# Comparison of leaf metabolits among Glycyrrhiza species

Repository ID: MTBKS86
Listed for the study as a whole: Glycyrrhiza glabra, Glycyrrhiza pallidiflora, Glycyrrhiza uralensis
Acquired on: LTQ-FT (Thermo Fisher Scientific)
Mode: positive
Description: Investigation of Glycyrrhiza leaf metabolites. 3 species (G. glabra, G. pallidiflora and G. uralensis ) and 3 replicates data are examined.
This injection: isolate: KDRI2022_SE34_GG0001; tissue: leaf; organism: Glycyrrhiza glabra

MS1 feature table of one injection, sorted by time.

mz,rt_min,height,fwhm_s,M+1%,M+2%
677.311,40.25,2.5e4,7,-,-
1123.596,40.25,2.4e4,40,70,-
553.291,40.28,8.2e4,13,29,-
404.207,40.28,5.0e4,11,34,-
441.190,40.28,3.3e4,7,-,-
1007.595,40.28,2.5e4,7,-,-
409.162,40.31,5.3e4,8,33,-
399.105,40.31,4.6e4,11,-,-
501.176,40.34,7.5e4,11,31,-
235.179,40.34,3.8e4,27,-,-
423.180,40.34,3.1e4,6,-,-
441.191,40.36,5.1e4,7,-,-
968.508,40.36,3.2e4,17,78,-
377.042,40.36,3.2e4,20,-,-
1015.548,40.39,1.2e5,7,55,25
399.097,40.39,5.3e4,9,-,-
1057.558,40.39,4.1e4,12,47,-
1037.531,40.39,2.4e4,7,-,-
357.133,40.41,4.6e4,9,-,-
1052.601,40.41,4.0e4,17,58,-
378.035,40.44,1.2e5,8,-,-
825.428,40.46,6.0e4,9,34,-
811.420,40.46,3.7e4,48,-,-
1069.559,40.46,3.4e4,8,-,-
385.133,40.48,6.2e4,14,24,45
769.250,40.51,1.4e5,7,51,-
791.233,40.51,6.9e4,9,32,-
786.277,40.51,4.5e4,9,56,-
791.218,40.51,3.0e4,6,-,-
993.403,40.54,5.8e4,13,70,24
769.236,40.54,5.1e4,7,46,-
769.211,40.54,3.5e4,7,35,-
367.108,40.54,2.9e4,9,-,-
791.191,40.54,2.6e4,7,-,-
783.229,40.56,2.5e4,17,-,-
297.148,40.58,1.3e5,10,24,-
567.278,40.58,8.4e4,10,24,-
562.323,40.58,3.8e4,8,-,-
378.035,40.62,1.3e5,22,-,-
374.197,40.62,1.1e5,12,-,-
